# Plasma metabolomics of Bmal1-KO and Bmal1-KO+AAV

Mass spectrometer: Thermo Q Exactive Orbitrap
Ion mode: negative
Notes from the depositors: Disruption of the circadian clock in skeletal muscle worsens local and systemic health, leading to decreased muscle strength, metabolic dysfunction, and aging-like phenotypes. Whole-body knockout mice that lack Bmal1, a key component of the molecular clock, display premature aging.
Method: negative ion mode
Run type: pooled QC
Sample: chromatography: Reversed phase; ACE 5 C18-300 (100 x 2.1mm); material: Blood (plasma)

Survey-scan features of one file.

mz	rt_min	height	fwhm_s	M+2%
99.008	0.18	5.5e4	21	-
92.007	0.18	5.9e4	3	-
193.926	0.20	5.5e4	31	-
128.960	0.22	5.5e4	32	-
123.009	0.24	3.0e4	29	-
170.941	0.24	5.1e4	30	-
154.996	0.25	2.0e4	29	-
119.947	0.26	2.8e4	28	-
92.006	0.27	6.7e4	4	-
146.966	0.27	2.8e4	28	-
83.036	0.27	2.7e4	29	-
92.006	0.29	6.3e4	1	-
316.947	0.31	8.0e4	28	-
312.943	0.31	2.9e4	28	-
384.935	0.32	3.3e4	27	-
144.975	0.32	1.9e4	30	-
92.006	0.33	6.7e4	2	-
127.015	0.33	2.2e4	29	-
96.960	0.34	1.2e5	25	-
103.040	0.34	5.6e4	35	-
294.953	0.34	2.0e4	28	-
104.954	0.36	6.5e4	28	-
156.975	0.36	4.9e4	29	-
75.008	0.38	1.0e5	36	-
92.007	0.38	6.5e4	3	-
166.924	0.38	2.5e4	29	-
306.921	0.38	2.0e4	27	-
446.904	0.39	2.1e4	27	-
164.957	0.40	4.8e4	29	-
92.006	0.40	6.6e4	2	-
102.956	0.41	1.8e5	29	-
80.974	0.41	5.3e4	35	-
378.918	0.41	3.0e4	28	-
90.992	0.41	4.0e4	35	-
238.931	0.41	3.1e4	27	-
89.991	0.42	8.6e4	36	-
72.992	0.42	6.1e4	14	-
100.985	0.42	5.9e4	30	-
157.012	0.42	8.8e4	27	-
142.996	0.43	2.7e4	27	-
92.007	0.44	6.5e4	5	-
96.969	0.45	1.6e5	33	-
424.920	0.45	2.3e4	27	-
178.949	0.46	3.1e4	28	-
310.931	0.47	5.0e4	28	-
87.008	0.47	1.5e5	30	-
99.008	0.49	4.2e4	16	-
84.990	0.50	4.3e4	29	-
452.923	0.50	2.2e4	26	-
93.007	0.51	3.2e4	29	-
148.949	0.52	2.1e4	27	-
172.868	0.56	9.0e4	2	-
93.007	0.56	3.0e4	2	-
170.871	0.56	1.4e5	2	-
126.881	0.56	1.1e5	2	-
128.878	0.56	7.2e4	2	-
215.868	0.57	1.1e5	3	-
217.865	0.57	6.7e4	3	-
187.873	0.57	3.9e4	3	-
157.863	0.57	1.9e4	3	-
286.957	0.57	3.6e4	3	-
189.870	0.57	2.7e4	3	-
165.844	0.57	2.7e4	2	-
221.988	0.57	2.6e4	3	-
179.841	0.57	2.4e4	2	-
177.845	0.57	2.3e4	2	-
314.952	0.57	2.2e4	2	-
76.981	0.57	2.1e4	2	-
209.833	0.57	9.7e4	2	-
125.873	0.57	8.2e4	3	-
161.850	0.57	8.0e4	2	-
163.847	0.57	7.4e4	2	-
127.870	0.57	6.1e4	3	-
254.976	0.57	5.4e4	3	-
258.951	0.57	4.4e4	3	-
226.980	0.57	4.2e4	3	-
346.937	0.57	4.1e4	2	-
201.801	0.57	3.9e4	2	-
212.938	0.57	3.5e4	2	-
148.984	0.57	3.4e4	2	-
316.932	0.57	3.3e4	2	-
158.846	0.57	2.5e4	2	-
406.904	0.57	2.4e4	2	-
416.899	0.57	2.3e4	2	-
203.844	0.57	2.3e4	2	-
193.815	0.57	2.2e4	1	-
323.900	0.57	2.1e4	1	-
236.937	0.57	1.9e4	2	-
366.909	0.58	1.1e5	2	-
194.990	0.58	9.9e4	3	-
190.975	0.58	9.9e4	3	-
374.931	0.58	9.7e4	2	-
176.999	0.58	6.4e4	2	-
394.919	0.58	6.3e4	3	-
242.932	0.58	6.1e4	2	-
295.905	0.58	5.7e4	2	-
376.907	0.58	5.1e4	1	-
402.926	0.58	4.9e4	2	-
176.979	0.58	4.8e4	2	-
324.910	0.58	4.0e4	3	-
193.993	0.58	2.6e4	3	-
350.912	0.58	2.0e4	1	-
484.887	0.58	1.9e4	1	-
434.898	0.58	1.9e4	2	-
270.928	0.58	1.7e5	2	-
182.954	0.58	1.6e5	3	-
298.936	0.58	1.5e5	2	-
326.931	0.58	1.3e5	2	-
164.836	0.58	1.3e5	3	-
182.967	0.58	1.1e5	2	-
162.983	0.58	1.1e5	4	-
222.984	0.58	8.6e4	3	-
422.913	0.58	7.2e4	2	-
204.993	0.58	7.2e4	3	-
270.941	0.58	7.0e4	2	-
208.941	0.58	4.9e4	2	-
278.950	0.58	4.7e4	2	-
444.894	0.58	4.3e4	2	-
372.936	0.58	4.1e4	2	-
354.926	0.58	3.6e4	2	-
152.962	0.58	3.4e4	2	-
298.922	0.58	3.3e4	2	-
146.951	0.58	2.7e4	3	-
314.919	0.58	2.7e4	4	-
330.907	0.58	2.3e4	1	-
120.972	0.58	2.0e4	2	-
140.954	0.59	1.3e5	2	-
190.941	0.59	1.2e5	3	-
338.916	0.59	1.0e5	2	-
192.957	0.59	6.9e4	3	-
94.993	0.59	5.2e4	2	-
428.925	0.59	5.0e4	2	-
200.933	0.59	3.4e4	3	-
184.943	0.59	3.4e4	2	-
76.982	0.59	3.0e4	2	-
506.916	0.59	2.9e4	2	-
400.931	0.59	2.8e4	2	-
216.954	0.59	2.5e4	2	-
267.910	0.59	2.2e4	2	-
178.726	0.59	2.2e4	3	-
90.027	0.59	2.1e4	29	-
460.910	0.59	2.1e4	1	-
442.919	0.59	2.0e4	2	-
426.891	0.59	2.0e4	1	-
229.959	0.59	8.8e4	3	-
96.960	0.59	7.3e4	5	-
148.967	0.59	4.0e4	3	-
356.892	0.59	2.9e4	2	-
184.934	0.59	2.6e4	3	-
384.887	0.59	2.6e4	2	-
324.942	0.59	4.6e4	3	-
352.937	0.59	3.2e4	2	-
408.906	0.59	2.8e4	2	-
179.226	0.59	2.4e4	2	-
346.889	0.59	2.4e4	4	-
220.988	0.59	2.3e4	3	-
230.924	0.59	2.1e4	2	-
340.919	0.60	5.6e4	2	-
296.913	0.60	3.6e4	3	-
328.927	0.60	3.0e4	1	-
368.915	0.60	1.4e5	2	-
278.902	0.60	1.2e5	4	-
170.833	0.60	1.1e5	4	-
172.831	0.60	7.4e4	4	-
320.933	0.60	6.3e4	2	-
300.931	0.60	6.3e4	1	-
93.007	0.60	3.9e4	5	-
436.902	0.60	3.2e4	1	-
376.926	0.60	3.1e4	2	-
328.883	0.60	2.3e4	4	-
268.947	0.61	1.6e5	3	-
336.934	0.61	1.2e5	3	-
348.930	0.61	8.7e4	2	-
406.879	0.61	7.7e4	3	-
312.913	0.61	5.7e4	2	-
292.958	0.61	4.9e4	2	-
244.929	0.61	4.7e4	4	-
466.857	0.61	4.3e4	2	-
284.918	0.61	3.6e4	2	-
227.967	0.61	2.7e4	1	-
430.890	0.61	2.2e4	1	-
184.962	0.61	1.6e5	2	-
236.968	0.61	1.1e5	2	-
350.887	0.61	8.8e4	3	-
508.841	0.61	6.6e4	2	-
326.938	0.61	6.0e4	2	-
382.905	0.61	5.3e4	2	-
318.893	0.61	4.7e4	5	-
358.887	0.61	4.3e4	2	-
376.882	0.61	3.2e4	3	-
438.896	0.61	2.8e4	2	-
375.884	0.61	2.3e4	2	-
296.933	0.61	1.9e4	1	-
370.910	0.61	1.8e5	2	-
410.900	0.61	1.0e5	2	-
274.932	0.61	8.4e4	3	-
302.926	0.61	5.0e4	3	-
268.918	0.61	4.2e4	5	-
502.860	0.61	3.9e4	3	-
339.886	0.61	3.7e4	4	-
584.823	0.61	2.2e4	2	-
492.864	0.61	2.0e4	2	-
182.859	0.61	2.0e4	1	-
268.898	0.62	1.5e5	3	-
218.946	0.62	8.7e4	3	-
468.852	0.62	7.4e4	2	-
350.909	0.62	6.5e4	2	-
148.950	0.62	6.3e4	4	-
130.965	0.62	5.9e4	3	-
432.884	0.62	4.6e4	2	-
494.857	0.62	4.6e4	2	-
385.879	0.62	4.5e4	2	-
232.951	0.62	4.2e4	3	-
408.874	0.62	3.8e4	3	-
246.937	0.62	3.5e4	2	-
218.982	0.62	3.3e4	3	-
147.942	0.62	3.1e4	3	-
316.888	0.62	3.1e4	2	-
298.943	0.62	3.1e4	3	-
244.913	0.62	2.8e4	2	-
306.907	0.62	2.8e4	2	-
480.843	0.62	2.4e4	2	-
290.947	0.62	2.3e4	2	-
498.799	0.62	2.2e4	2	-
438.861	0.62	2.2e4	3	-
460.877	0.62	2.2e4	2	-
458.888	0.62	2.1e4	2	-
384.857	0.62	2.1e4	2	-
86.975	0.62	1.9e4	3	-
467.851	0.62	1.9e4	2	-
166.958	0.62	1.8e5	3	-
434.872	0.62	1.5e5	2	-
222.899	0.62	1.4e5	3	-
510.837	0.62	1.2e5	2	-
306.925	0.62	1.1e5	3	-
418.896	0.62	1.0e5	2	-
166.924	0.62	1.0e5	4	-
388.874	0.62	8.4e4	3	-
250.907	0.62	7.9e4	4	-
400.854	0.62	7.9e4	2	-
244.902	0.62	7.6e4	3	-
396.913	0.62	7.4e4	3	-
356.925	0.62	6.5e4	3	-
239.965	0.62	6.1e4	2	-
516.838	0.62	5.6e4	2	-
377.881	0.62	4.9e4	3	-
420.871	0.62	4.2e4	2	-
446.871	0.62	4.0e4	3	-
276.913	0.62	3.9e4	2	-
294.884	0.62	3.8e4	3	-
496.848	0.62	3.7e4	2	-
349.886	0.62	3.4e4	3	-
200.953	0.62	3.4e4	2	-
118.966	0.62	3.4e4	3	-
92.993	0.62	3.3e4	1	-
564.831	0.62	3.1e4	2	-
640.794	0.62	3.0e4	2	-
182.946	0.62	2.9e4	3	-
417.830	0.62	2.9e4	2	-
444.875	0.62	2.8e4	1	-
472.874	0.62	2.8e4	1	-
274.958	0.62	2.7e4	4	-
258.934	0.62	2.7e4	2	-
138.870	0.62	2.5e4	3	-
497.800	0.62	2.4e4	2	-
220.902	0.62	2.3e4	2	-
531.816	0.62	2.2e4	2	-
177.952	0.62	2.2e4	2	-
276.896	0.62	2.2e4	1	-
578.820	0.62	2.1e4	2	-
484.823	0.62	2.0e4	2	-
522.848	0.62	2.0e4	2	-
110.943	0.62	2.0e4	2	-
180.719	0.62	2.0e4	2	-
286.913	0.62	1.2e5	3	-
172.941	0.62	1.1e5	3	-
308.907	0.62	5.2e4	2	-
142.950	0.62	4.8e4	5	-
156.963	0.62	4.7e4	3	-
292.930	0.62	4.2e4	3	-
134.875	0.62	4.1e4	3	-
440.889	0.62	4.1e4	3	-
264.935	0.62	4.0e4	2	-
499.799	0.62	3.6e4	2	-
348.887	0.62	3.4e4	2	-
150.947	0.62	3.2e4	3	-
398.906	0.62	2.7e4	2	-
80.993	0.62	2.7e4	2	-
188.913	0.62	2.6e4	2	-
509.839	0.62	2.6e4	2	-
191.946	0.62	1.9e4	3	-
266.960	0.63	1.5e5	2	-
418.829	0.63	1.4e5	3	-
384.900	0.63	1.4e5	2	-
382.861	0.63	1.1e5	2	-
316.915	0.63	9.8e4	2	-
401.857	0.63	9.8e4	2	-
262.869	0.63	9.5e4	4	-
500.798	0.63	9.3e4	2	-
262.936	0.63	7.6e4	3	-
300.939	0.63	7.4e4	2	-
360.881	0.63	6.0e4	3	-
138.963	0.63	5.6e4	3	-
379.880	0.63	5.5e4	2	-
366.885	0.63	5.2e4	2	-
224.908	0.63	5.0e4	3	-
548.787	0.63	5.0e4	2	-
440.857	0.63	4.8e4	2	-
328.933	0.63	4.7e4	2	-
273.960	0.63	3.8e4	1	-
210.969	0.63	3.6e4	2	-
216.930	0.63	3.6e4	2	-
332.919	0.63	3.4e4	2	-
630.756	0.63	3.0e4	2	-
600.802	0.63	3.0e4	2	-
392.828	0.63	2.9e4	2	-
356.905	0.63	2.8e4	1	-
480.803	0.63	2.5e4	2	-
542.851	0.63	2.5e4	2	-
78.977	0.63	2.5e4	3	-
364.890	0.63	2.4e4	2	-
480.878	0.63	2.4e4	2	-
454.867	0.63	2.4e4	2	-
486.882	0.63	2.3e4	2	-
439.855	0.63	2.3e4	2	-
416.831	0.63	2.2e4	1	-
161.979	0.63	2.0e4	1	-
184.950	0.63	1.7e5	3	-
372.902	0.63	1.7e5	2	-
322.929	0.63	1.4e5	3	-
226.947	0.63	1.3e5	3	-
270.913	0.63	1.2e5	3	-
144.943	0.63	1.1e5	3	-
470.844	0.63	1.0e5	3	-
532.814	0.63	9.9e4	2	-
176.952	0.63	9.7e4	3	-
276.928	0.63	9.3e4	2	-
188.933	0.63	9.1e4	4	-
305.918	0.63	8.8e4	2	-
92.007	0.63	8.3e4	13	-
442.853	0.63	7.7e4	2	-
482.842	0.63	7.6e4	2	-
450.845	0.63	7.5e4	2	-
222.947	0.63	7.3e4	3	-
246.925	0.63	6.4e4	2	-
399.857	0.63	6.4e4	2	-
274.903	0.63	6.1e4	3	-
248.933	0.63	5.5e4	2	-
474.869	0.63	5.1e4	2	-
332.888	0.63	5.0e4	2	-
387.880	0.63	4.9e4	2	-
351.884	0.63	4.8e4	2	-
338.886	0.63	3.9e4	3	-
264.867	0.63	3.2e4	4	-
536.837	0.63	2.9e4	2	-
204.924	0.63	2.7e4	2	-
310.858	0.63	2.7e4	2	-
337.886	0.63	2.7e4	3	-
572.811	0.63	2.6e4	1	-
145.941	0.63	2.6e4	3	-
84.009	0.63	2.6e4	2	-
228.976	0.63	2.6e4	3	-
662.774	0.63	2.5e4	2	-
512.818	0.63	2.2e4	2	-
530.820	0.63	2.1e4	2	-
507.839	0.63	2.1e4	2	-
608.777	0.63	1.9e4	2	-
456.862	0.63	1.9e4	3	-
430.861	0.63	1.9e4	2	-
261.870	0.63	1.9e4	2	-
350.926	0.63	8.8e4	3	-
231.955	0.63	8.0e4	3	-
302.885	0.63	4.8e4	2	-
240.911	0.63	4.2e4	3	-
308.864	0.63	3.7e4	1	-
298.908	0.63	3.5e4	2	-
354.865	0.63	3.3e4	2	-
538.831	0.63	3.3e4	2	-
336.858	0.63	3.2e4	2	-
486.816	0.63	3.1e4	2	-
518.833	0.63	2.7e4	2	-
416.873	0.63	2.5e4	2	-
388.913	0.63	2.4e4	2	-
156.929	0.63	2.3e4	3	-
422.854	0.63	2.2e4	2	-
314.910	0.63	2.1e4	2	-
100.953	0.63	1.9e4	3	-
220.966	0.64	1.3e5	4	-
196.985	0.64	5.0e4	4	-
448.865	0.64	4.5e4	2	-
354.900	0.64	3.2e4	2	-
469.848	0.64	2.2e4	2	-
208.914	0.64	1.9e4	2	-
128.975	0.64	9.3e4	3	-
232.764	0.64	3.8e4	2	-
225.897	0.64	3.6e4	3	-
207.837	0.64	3.3e4	1	-
147.939	0.64	3.3e4	3	-
189.931	0.64	2.5e4	2	-
156.956	0.64	2.1e4	2	-
